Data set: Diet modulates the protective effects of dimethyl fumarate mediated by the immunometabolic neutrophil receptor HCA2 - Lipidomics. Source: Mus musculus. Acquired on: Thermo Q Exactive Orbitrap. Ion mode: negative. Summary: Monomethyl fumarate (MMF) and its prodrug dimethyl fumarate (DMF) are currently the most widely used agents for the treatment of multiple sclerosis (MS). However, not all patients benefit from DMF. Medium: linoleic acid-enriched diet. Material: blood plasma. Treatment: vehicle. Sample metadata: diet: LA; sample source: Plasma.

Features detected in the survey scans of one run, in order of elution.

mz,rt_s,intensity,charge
496.951,1125,5.6e4,-
535.931,1125,4.2e4,-
604.874,1125,4.2e4,-
564.939,1127,8.4e4,-
716.846,1127,8.1e4,-
982.791,1127,5.8e4,1
568.843,1127,5.3e4,-
1174.870,1127,4.7e4,1
762.854,1127,4.5e4,-
694.866,1127,4.2e4,-
672.862,1127,4.2e4,-
710.672,1129,1.7e5,1
1032.811,1129,6.3e4,1
834.855,1129,5.8e4,-
864.774,1129,4.3e4,1
680.661,1131,1.6e5,1
664.666,1131,8.1e4,1
573.491,1131,7.8e4,1
981.419,1131,5.6e4,-
1049.407,1131,5.4e4,1
913.431,1131,5.2e4,-
845.443,1131,4.4e4,1
505.503,1133,2.9e5,1
754.699,1133,4.4e4,1
738.704,1135,9.1e4,1
784.710,1135,4.4e4,1
1008.810,1137,4.7e4,1
722.673,1138,2.8e5,1
676.667,1138,1.6e5,1
712.644,1138,9.9e4,1
739.663,1138,8.4e4,1
1016.813,1141,3.7e5,1
1084.800,1141,8.2e4,1
1040.812,1143,1.8e5,1
1039.802,1143,6.3e4,-
1150.871,1143,6.3e4,1
731.605,1143,5.8e4,1
1152.789,1143,5.1e4,-
887.705,1145,1.2e5,1
902.729,1145,6.9e4,1
1176.887,1145,4.2e4,1
820.747,1150,1.4e5,1
648.370,1150,9.4e4,1
658.398,1150,7.4e4,1
846.762,1152,1.2e5,1
1042.827,1152,8.0e4,1
837.737,1152,5.2e4,1
1018.824,1154,1.3e5,1
966.796,1156,1.8e5,1
992.813,1157,1.0e5,1
768.715,1157,8.4e4,1
724.688,1157,7.7e4,1
722.709,1157,7.6e4,1
822.762,1159,1.3e5,1
1064.880,1159,9.6e4,1
1013.833,1159,6.4e4,1
794.731,1159,4.5e4,1
812.734,1159,4.3e4,1
1038.864,1160,9.7e4,1
848.777,1160,7.8e4,1
892.807,1160,5.4e4,1
752.719,1160,4.6e4,1
999.729,1164,2.7e5,1
1090.894,1164,5.5e4,1
968.807,1167,6.9e4,1
361.164,1172,6.2e5,1
378.154,1172,1.2e5,-
438.100,1172,5.5e4,-
352.855,1172,4.8e4,-
394.892,1172,4.7e4,-
512.802,1172,4.2e4,-
994.823,1172,4.2e4,-
420.842,1172,4.1e4,-
534.928,1177,3.7e5,-
384.937,1177,1.9e5,-
512.880,1177,7.4e4,-
602.916,1178,5.1e5,-
792.865,1178,4.1e5,-
670.905,1178,3.7e5,-
316.949,1178,1.9e5,-
630.889,1178,1.1e5,-
592.887,1178,1.0e5,-
657.892,1178,9.3e4,-
725.881,1178,8.5e4,-
766.864,1178,7.6e4,-
741.867,1178,7.2e4,-
598.856,1178,5.8e4,-
619.907,1178,4.9e4,-
644.905,1178,4.5e4,-
469.915,1178,4.4e4,-
860.852,1181,2.7e5,1
928.841,1181,2.2e5,1
874.868,1181,1.8e5,-
782.835,1181,1.6e5,-
996.828,1181,1.5e5,-
850.824,1181,1.2e5,-
1044.843,1181,7.6e4,1
809.855,1181,5.5e4,-
780.880,1181,4.6e4,-
676.400,1183,1.8e5,1
686.429,1183,1.4e5,1
862.690,1183,7.7e4,1
732.462,1183,5.6e4,-
700.482,1183,5.3e4,1
1178.903,1187,5.9e4,1
533.533,1192,2.1e5,1
864.765,1192,5.3e4,-
874.794,1195,2.0e5,1
848.776,1195,1.3e5,1
994.826,1195,7.2e4,1
865.767,1195,4.7e4,-
1020.842,1195,4.2e4,1
1092.908,1198,5.6e5,1
1118.924,1198,1.6e5,1
1160.895,1198,1.5e5,1
1082.880,1198,1.1e5,1
1109.897,1198,8.0e4,-
1186.911,1198,4.7e4,1
938.845,1198,4.4e4,1
1365.979,1201,5.7e5,-
1066.892,1201,3.1e5,1
666.370,1201,1.3e5,1
1265.986,1201,1.1e5,-
694.402,1201,7.8e4,-
1134.880,1201,6.5e4,1
638.339,1201,5.5e4,-
696.399,1201,5.4e4,-
1056.867,1201,4.9e4,-
1154.939,1201,4.8e4,1
850.789,1204,9.4e4,1
796.744,1204,8.2e4,-
894.814,1209,9.7e4,1
1120.915,1209,9.4e4,1
1451.997,1209,4.6e4,1
1002.853,1214,9.5e4,1
1080.905,1217,1.2e5,1
862.789,1217,6.0e4,-
1106.920,1217,4.5e4,1
548.943,1220,6.3e4,-
978.852,1222,7.1e5,1
578.870,1222,2.9e5,1
605.889,1222,1.2e5,-
589.903,1222,1.2e5,1
1390.054,1222,9.9e4,1
616.930,1222,8.8e4,1
524.898,1222,7.7e4,-
769.090,1222,6.1e4,1
442.895,1222,6.0e4,-
562.900,1222,5.7e4,-
568.841,1222,5.4e4,-
864.801,1222,4.4e4,-
656.887,1225,7.7e5,-
724.874,1225,6.3e5,1
792.862,1225,4.6e5,1
738.890,1225,3.1e5,1
806.878,1225,2.5e5,1
714.845,1225,2.2e5,-
782.833,1225,1.6e5,-
902.820,1225,1.3e5,-
850.821,1225,1.3e5,1
968.824,1225,1.2e5,1
660.874,1225,1.1e5,-
537.902,1225,1.1e5,-
1064.813,1225,9.8e4,1
995.843,1225,9.6e4,-
1110.908,1225,9.1e4,1
766.862,1225,8.5e4,-
684.918,1225,8.5e4,-
632.925,1225,8.2e4,-
701.103,1225,7.9e4,-
986.796,1225,7.8e4,-
648.855,1225,7.8e4,-
716.843,1225,7.7e4,-
932.823,1225,7.2e4,-
741.865,1225,7.1e4,-
888.882,1225,6.1e4,-
671.906,1225,4.9e4,-
712.890,1225,4.8e4,-
972.865,1225,4.6e4,1
905.065,1225,4.5e4,-
848.865,1225,4.4e4,-
780.878,1225,4.2e4,-
928.837,1228,4.1e5,1
646.858,1228,2.6e5,-
952.838,1228,2.1e5,1
942.853,1228,1.5e5,-
918.808,1228,1.4e5,1
728.861,1228,1.1e5,1
796.849,1228,9.9e4,-
698.875,1228,9.6e4,-
673.877,1228,9.0e4,-
945.828,1228,8.0e4,1
864.838,1228,7.6e4,-
752.905,1228,7.1e4,-
820.893,1228,6.6e4,-
1015.834,1228,6.3e4,-
700.913,1228,6.2e4,-
784.831,1228,6.0e4,-
809.852,1228,5.9e4,-
834.851,1228,5.8e4,-
1401.980,1228,5.7e4,1
704.818,1228,5.0e4,-
768.900,1228,4.8e4,-
772.806,1228,4.3e4,-
1094.921,1231,3.4e5,-
954.851,1231,2.8e5,1
876.803,1231,2.0e5,1
1162.908,1231,1.1e5,-
1427.996,1231,7.0e4,1
944.821,1231,6.6e4,-
1084.891,1231,5.8e4,-
837.077,1231,5.4e4,1
636.830,1231,4.8e4,-
714.458,1234,2.4e5,1
704.429,1234,2.1e5,1
1189.914,1234,1.8e5,1
742.490,1234,1.3e5,1
658.395,1234,1.2e5,-
922.847,1234,1.1e5,1
732.460,1234,1.1e5,1
1257.897,1234,1.1e5,1
687.429,1234,1.0e5,-
770.520,1234,9.3e4,1
677.400,1234,9.2e4,-
1325.884,1234,8.2e4,1
694.400,1234,6.7e4,-
760.491,1234,6.6e4,-
1393.872,1234,6.6e4,1
1231.882,1234,6.2e4,1
728.474,1234,5.4e4,-
1024.860,1234,5.3e4,-
1461.860,1234,5.3e4,1
700.442,1234,5.3e4,-
728.510,1234,5.3e4,-
990.852,1234,4.7e4,1
798.552,1234,4.7e4,-
1529.846,1234,4.4e4,1
866.771,1234,4.3e4,1
1121.926,1236,5.4e5,1
878.817,1236,1.5e5,1
561.562,1236,1.5e5,1
1163.898,1236,9.5e4,1
948.863,1236,9.4e4,1
998.879,1236,8.1e4,1
1299.867,1236,4.1e4,1
1095.910,1239,3.7e5,1
1108.936,1239,1.1e5,-
731.693,1239,7.7e4,-
1033.846,1239,6.0e4,1
974.876,1239,5.4e4,1
438.099,1239,4.8e4,-
966.850,1242,2.1e5,1
1069.889,1242,4.9e4,1
890.818,1242,4.8e4,1
1454.010,1242,4.4e4,1
361.163,1244,7.4e5,1
293.176,1244,1.8e5,1
916.835,1244,6.4e4,1
901.751,1244,5.6e4,-
1053.886,1247,1.9e5,1
1004.866,1247,9.0e4,1
1403.994,1247,8.0e4,1
943.854,1247,6.2e4,-
969.869,1247,4.4e4,-
892.835,1247,4.3e4,-
930.851,1249,5.1e5,1
956.866,1249,4.3e5,1
1430.010,1249,1.1e5,1
1456.025,1249,6.8e4,1
980.866,1252,5.8e5,1
904.835,1252,2.5e5,1
970.835,1252,7.1e4,1
588.898,1255,9.9e5,1
520.910,1255,8.7e5,1
656.886,1255,5.6e5,1
602.914,1255,4.1e5,1
534.926,1255,3.5e5,1
724.874,1255,3.2e5,-
670.902,1255,2.5e5,-
578.869,1255,2.3e5,-
792.861,1255,2.1e5,-
510.881,1255,2.1e5,-
738.889,1255,2.0e5,-
646.857,1255,1.7e5,-
714.845,1255,1.4e5,-
378.153,1255,1.3e5,1
806.877,1255,1.3e5,-
860.849,1255,1.3e5,-
384.935,1255,1.3e5,-
316.948,1255,1.2e5,-
497.139,1255,1.0e5,-
592.885,1255,1.0e5,-
565.126,1255,9.8e4,-
616.930,1255,9.4e4,-
874.865,1255,9.3e4,-
429.151,1255,9.2e4,-
633.114,1255,8.9e4,1
580.867,1255,8.5e4,-
782.832,1255,8.2e4,-
537.901,1255,8.2e4,-
968.864,1255,8.0e4,-
660.873,1255,7.8e4,-
630.886,1255,6.7e4,-
524.897,1255,6.7e4,-
996.823,1255,6.5e4,-
920.821,1255,6.4e4,1
512.878,1255,6.3e4,-
564.937,1255,6.1e4,-
947.841,1255,6.0e4,1
548.942,1255,5.9e4,-
946.837,1255,5.9e4,-
684.917,1255,5.5e4,-
442.894,1255,5.2e4,-
698.873,1255,5.1e4,-
351.135,1255,4.9e4,-
1010.839,1255,4.8e4,-
496.949,1255,4.6e4,-
950.877,1258,1.1e5,1
1109.922,1258,9.5e4,1
894.800,1258,7.9e4,-
976.892,1258,7.1e4,1
1006.878,1258,5.5e4,1
621.620,1258,4.6e4,-
918.850,1261,1.7e5,1
944.865,1261,1.4e5,1
785.740,1261,5.2e4,1
994.880,1261,4.3e4,-
903.766,1264,3.3e5,1
929.782,1264,1.2e5,1
589.593,1264,1.2e5,1
759.723,1264,1.1e5,1
1432.021,1266,4.8e4,1
1122.004,1266,4.6e4,1
1123.936,1269,4.5e5,1
1418.100,1269,1.5e5,1
1191.927,1269,6.4e4,1
984.892,1269,4.6e4,1
1458.036,1269,4.2e4,1
932.865,1271,4.2e5,1
958.881,1271,4.1e5,1
1097.920,1271,1.1e5,1
978.906,1274,6.2e4,1
717.583,1274,5.5e4,-
946.881,1280,1.0e5,1
649.651,1280,4.9e4,1
787.755,1282,9.6e4,1
931.798,1282,5.8e4,-
1554.150,1282,5.7e4,1
429.150,1282,4.6e4,-
1486.163,1285,2.9e5,1
960.893,1285,1.8e5,1
617.624,1285,5.3e4,-
352.853,1288,4.8e4,-
366.869,1288,4.3e4,-
1565.961,1301,1.6e5,1
1465.968,1301,1.5e5,1
1665.956,1301,1.3e5,1
1365.974,1301,1.1e5,1
1765.948,1301,9.2e4,1
1865.940,1301,5.8e4,1
1053.887,1301,5.1e4,1
677.682,1301,4.4e4,1
588.899,1304,7.3e5,1
520.911,1304,6.5e5,1
656.887,1304,3.8e5,1
361.164,1304,3.6e5,-
602.914,1304,3.3e5,1
534.927,1304,2.7e5,1
724.874,1304,2.4e5,-
1554.228,1304,2.4e5,1
670.902,1304,1.9e5,-
578.870,1304,1.8e5,-
792.862,1304,1.5e5,-
510.882,1304,1.4e5,-
738.890,1304,1.3e5,-
646.858,1304,1.3e5,-
714.845,1304,1.0e5,-
806.877,1304,9.4e4,-
315.042,1304,8.9e4,-
860.850,1304,8.6e4,-
384.936,1304,8.5e4,-
316.948,1304,7.7e4,-
565.127,1304,7.4e4,1
378.154,1304,7.3e4,-
497.139,1304,7.2e4,1
429.151,1304,6.8e4,1
592.886,1304,6.7e4,-
874.866,1304,6.5e4,-
580.867,1304,6.0e4,-
633.115,1304,5.8e4,-
616.930,1304,5.7e4,-
782.833,1304,5.4e4,-
660.874,1304,5.3e4,-
701.102,1304,5.2e4,-
728.861,1304,4.8e4,-
524.898,1304,4.7e4,-
548.942,1304,4.6e4,-
630.887,1304,4.5e4,-
850.820,1304,4.5e4,-
352.854,1316,4.4e4,-
